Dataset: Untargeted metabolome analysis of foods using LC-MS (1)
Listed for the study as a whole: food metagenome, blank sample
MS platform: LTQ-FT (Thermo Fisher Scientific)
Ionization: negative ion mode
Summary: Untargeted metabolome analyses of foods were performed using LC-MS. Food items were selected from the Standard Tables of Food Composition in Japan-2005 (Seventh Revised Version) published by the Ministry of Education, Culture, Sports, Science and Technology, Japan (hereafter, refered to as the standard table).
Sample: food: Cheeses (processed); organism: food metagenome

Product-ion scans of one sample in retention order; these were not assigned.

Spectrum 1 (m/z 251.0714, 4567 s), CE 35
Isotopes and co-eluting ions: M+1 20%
96.9060[47]
109.9942[29]
137.0809[62]
143.0434[34]
149.0231[91]
167.2096[34]
168.9114[127]
181.1990[50]
193.2160[36]
195.0883[74]
204.7785[94]
206.1022[64]
207.1028[492]
208.1619[372]
209.1078[318]
213.0276[133]
214.9511[1000]
216.0347[63]
223.1397[323]
224.0626[128]
233.2404[96]
236.1105[40]

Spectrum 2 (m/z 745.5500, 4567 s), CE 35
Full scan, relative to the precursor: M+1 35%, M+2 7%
282.3444[51]
283.2315[50]
629.7223[25]
685.6703[1000]

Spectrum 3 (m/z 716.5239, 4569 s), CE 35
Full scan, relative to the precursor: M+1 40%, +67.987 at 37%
253.2875[86]
255.2127[466]
256.2429[58]
281.2695[1000]
282.3280[142]
452.3251[111]
453.4444[38]
478.3923[31]

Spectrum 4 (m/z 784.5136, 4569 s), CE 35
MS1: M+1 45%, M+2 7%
415.3117[58]
417.3078[126]
419.3498[33]
435.3270[33]
454.2857[74]
696.8665[128]
697.5598[1000]

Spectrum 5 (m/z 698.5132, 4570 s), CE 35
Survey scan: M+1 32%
279.3244[1000]
418.4161[72]
436.4266[318]
648.4429[26]
652.3738[41]

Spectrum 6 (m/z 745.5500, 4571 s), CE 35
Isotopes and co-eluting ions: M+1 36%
283.2352[48]
480.5427[23]
685.5532[1000]

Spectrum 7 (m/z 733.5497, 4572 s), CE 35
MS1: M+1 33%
673.6018[1000]

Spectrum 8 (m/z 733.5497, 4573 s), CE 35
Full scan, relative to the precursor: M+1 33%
673.6302[1000]
674.5838[615]

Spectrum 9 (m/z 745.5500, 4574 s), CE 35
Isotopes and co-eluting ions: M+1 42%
281.2868[54]
282.2943[74]
283.2987[39]
614.5833[23]
685.6534[1000]
727.4092[28]

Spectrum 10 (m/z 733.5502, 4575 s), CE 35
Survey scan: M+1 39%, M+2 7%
645.4572[21]
673.5822[1000]

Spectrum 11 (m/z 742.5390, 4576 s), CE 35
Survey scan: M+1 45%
281.2446[1000]
282.2834[372]
283.3511[37]
284.2324[23]
460.4185[40]
478.3721[96]
479.4691[54]

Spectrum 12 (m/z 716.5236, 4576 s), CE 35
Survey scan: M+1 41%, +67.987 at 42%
253.2358[112]
254.2734[22]
255.2837[416]
281.2892[1000]
282.3310[185]
283.2471[48]
452.3220[113]
453.2847[25]
478.4557[27]

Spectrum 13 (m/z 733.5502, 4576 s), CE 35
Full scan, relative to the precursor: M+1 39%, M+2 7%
673.6740[1000]
674.5850[552]

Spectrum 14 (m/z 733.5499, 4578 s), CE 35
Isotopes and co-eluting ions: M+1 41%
673.5929[1000]

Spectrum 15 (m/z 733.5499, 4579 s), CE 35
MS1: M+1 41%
673.6135[1000]
674.6249[678]

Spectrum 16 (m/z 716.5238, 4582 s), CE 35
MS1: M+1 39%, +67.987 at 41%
253.2589[342]
255.2691[1000]
279.0315[27]
283.3334[130]
434.3652[45]
450.5182[33]
452.3675[377]
460.3513[34]
478.3901[67]
480.4069[88]
663.6984[21]
699.4669[21]

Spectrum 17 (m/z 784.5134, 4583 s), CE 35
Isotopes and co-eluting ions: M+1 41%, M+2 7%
281.1985[83]
415.3203[34]
417.3086[120]
418.3429[46]
419.4454[36]
420.3552[22]
435.3677[37]
436.3115[26]
454.3268[45]
697.4557[1000]
698.4671[509]
716.4526[23]

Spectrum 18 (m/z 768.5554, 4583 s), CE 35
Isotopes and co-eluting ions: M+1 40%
283.2827[432]
284.2903[136]
305.2929[1000]
307.7358[21]
462.2394[37]
480.3900[204]
481.5027[38]
709.5670[44]

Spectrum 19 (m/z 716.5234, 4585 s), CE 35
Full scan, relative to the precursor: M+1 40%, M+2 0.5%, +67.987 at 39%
253.3011[108]
255.2221[368]
281.2950[1000]
283.3017[46]
452.4331[122]
460.3380[22]
478.3323[36]

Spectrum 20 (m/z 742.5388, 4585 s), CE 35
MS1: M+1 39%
277.2928[25]
279.3411[737]
283.2936[263]
424.0888[30]
460.2745[191]
476.5429[28]
478.4116[1000]
480.4437[218]
724.0714[36]
734.9355[75]

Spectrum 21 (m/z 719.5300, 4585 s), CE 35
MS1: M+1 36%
281.2677[48]
282.3228[63]
283.2857[27]
659.6132[1000]

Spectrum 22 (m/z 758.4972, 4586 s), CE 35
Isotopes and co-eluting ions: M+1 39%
279.3006[33]
281.3291[29]
391.3459[141]
409.2693[30]
415.1651[43]
417.2833[22]
671.4987[1000]

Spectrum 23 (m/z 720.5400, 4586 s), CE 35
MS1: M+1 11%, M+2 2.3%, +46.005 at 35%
659.6005[1000]
660.5726[900]

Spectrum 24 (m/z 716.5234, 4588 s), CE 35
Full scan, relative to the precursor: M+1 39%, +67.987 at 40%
281.2693[1000]
283.3488[61]
452.3057[74]
478.4078[21]
480.2367[24]

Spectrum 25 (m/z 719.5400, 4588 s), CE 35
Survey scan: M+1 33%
255.2567[24]
257.1902[33]
283.2276[22]
659.5922[1000]

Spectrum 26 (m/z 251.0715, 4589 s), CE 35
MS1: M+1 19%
149.9975[19]
155.1439[6]
160.9186[6]
169.1282[17]
178.9145[8]
182.8754[9]
191.1411[7]
192.9733[23]
195.1547[101]
197.2004[8]
206.1970[14]
207.2051[132]
208.0538[116]
209.1081[72]
209.8765[13]
213.0512[8]
214.9525[153]
215.8315[24]
219.8353[12]
220.9923[14]
222.2245[65]
223.2287[137]
224.0182[12]
233.1358[107]
251.0682[1000]

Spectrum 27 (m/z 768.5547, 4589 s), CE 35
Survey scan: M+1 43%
283.3535[373]
305.2834[1000]
480.4399[159]
481.4708[26]

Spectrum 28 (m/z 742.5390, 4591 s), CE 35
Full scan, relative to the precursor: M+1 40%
279.2582[77]
281.2610[1000]
283.3274[27]
460.3799[21]
478.4188[122]
480.4545[37]

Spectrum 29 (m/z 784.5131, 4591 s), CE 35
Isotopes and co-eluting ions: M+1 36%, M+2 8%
279.2034[34]
415.2372[44]
417.3644[108]
419.2999[32]
435.3951[56]
454.1525[54]
697.4097[1000]
716.4800[25]
748.5225[20]

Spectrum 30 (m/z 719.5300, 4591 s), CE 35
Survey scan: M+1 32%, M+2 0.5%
281.2822[44]
282.3506[50]
659.5936[1000]

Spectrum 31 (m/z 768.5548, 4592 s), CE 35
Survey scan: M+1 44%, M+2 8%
282.7064[45]
305.2775[1000]
306.2959[32]
331.0576[21]
480.3061[178]
662.2991[21]

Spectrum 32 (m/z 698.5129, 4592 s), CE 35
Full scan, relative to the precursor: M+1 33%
279.2727[1000]
281.2005[29]
436.3804[290]

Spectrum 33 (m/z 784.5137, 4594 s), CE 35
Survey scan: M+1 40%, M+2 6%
279.3468[26]
281.2575[68]
415.2979[43]
417.3162[115]
419.4542[20]
435.2319[33]
454.2427[51]
697.4020[1000]

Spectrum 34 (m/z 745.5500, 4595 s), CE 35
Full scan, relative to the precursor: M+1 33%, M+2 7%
282.3312[39]
283.2552[37]
658.6946[24]
685.6472[1000]

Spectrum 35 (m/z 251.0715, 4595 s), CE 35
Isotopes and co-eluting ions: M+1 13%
96.9909[170]
109.1369[84]
117.1234[28]
128.9626[40]
150.8913[41]
152.8452[45]
161.0192[157]
173.7889[42]
179.2013[74]
181.0405[73]
194.1086[29]
195.1707[258]
203.0199[34]
205.0773[34]
206.2374[48]
207.1755[777]
208.1125[445]
209.1717[343]
214.8669[1000]
223.2009[565]
232.0643[41]
233.0574[503]
234.2163[40]

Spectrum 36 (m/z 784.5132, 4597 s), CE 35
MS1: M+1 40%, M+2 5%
279.2885[32]
281.2109[45]
415.3018[48]
417.3905[105]
435.3281[28]
454.2388[33]
696.2974[48]
697.4213[1000]
716.4703[27]

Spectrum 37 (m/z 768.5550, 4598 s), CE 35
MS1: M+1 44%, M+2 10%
283.3228[501]
305.2650[1000]
307.2404[65]
452.5234[26]
480.3779[183]
502.2589[59]
506.2097[45]
707.6722[25]

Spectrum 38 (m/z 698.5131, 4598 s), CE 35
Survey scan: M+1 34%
279.3169[1000]
281.2839[35]
418.2712[77]
436.3443[265]

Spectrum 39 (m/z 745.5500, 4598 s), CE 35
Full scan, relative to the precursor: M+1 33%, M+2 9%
281.3032[90]
283.3189[63]
685.5591[1000]
686.2450[24]

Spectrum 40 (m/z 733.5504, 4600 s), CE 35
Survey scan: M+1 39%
645.5110[23]
673.6004[1000]

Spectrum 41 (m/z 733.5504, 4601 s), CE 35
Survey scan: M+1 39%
673.6223[1000]
674.6793[442]

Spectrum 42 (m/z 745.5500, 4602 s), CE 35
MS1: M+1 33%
281.3199[64]
685.5923[1000]
686.2701[21]
699.3356[24]
728.4078[20]

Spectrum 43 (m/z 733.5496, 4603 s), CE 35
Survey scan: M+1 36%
673.5983[1000]

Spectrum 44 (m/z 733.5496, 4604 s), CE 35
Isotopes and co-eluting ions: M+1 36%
673.6213[1000]
674.6137[469]

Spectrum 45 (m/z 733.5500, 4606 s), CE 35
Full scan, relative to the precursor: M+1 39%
673.6149[1000]

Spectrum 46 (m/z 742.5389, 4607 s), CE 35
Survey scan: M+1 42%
279.2904[63]
281.2506[1000]
282.2875[329]
283.3492[35]
478.4136[104]
479.4310[31]

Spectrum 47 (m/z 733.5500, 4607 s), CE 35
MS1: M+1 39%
673.5653[1000]
674.6124[540]

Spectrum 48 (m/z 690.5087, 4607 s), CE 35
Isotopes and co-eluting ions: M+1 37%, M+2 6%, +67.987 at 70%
227.2299[147]
255.2986[1000]
452.4061[104]
480.4464[85]

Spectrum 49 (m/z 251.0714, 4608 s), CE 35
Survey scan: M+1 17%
99.0421[64]
121.9854[44]
126.9409[47]
146.1044[30]
148.9451[52]
151.1933[28]
161.1094[60]
169.0944[80]
174.1478[51]
181.0540[204]
183.1671[355]
185.1207[79]
189.1221[87]
191.2331[42]
193.9422[89]
195.0108[115]
196.8521[40]
205.0887[192]
207.1917[795]
208.0394[84]
209.2271[116]
213.1130[30]
214.8852[1000]
222.1582[587]
223.0258[426]
233.0950[88]
235.1010[112]
249.0804[56]

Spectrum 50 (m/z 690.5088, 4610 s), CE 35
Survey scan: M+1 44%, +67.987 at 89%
227.2115[325]
255.2083[1000]
452.4098[161]
462.3853[29]
480.3677[63]
593.7372[26]
654.2307[30]

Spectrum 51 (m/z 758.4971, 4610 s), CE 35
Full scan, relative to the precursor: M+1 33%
255.2735[59]
391.3226[192]
409.3867[79]
415.3109[62]
435.4993[21]
671.4926[1000]
690.4816[31]
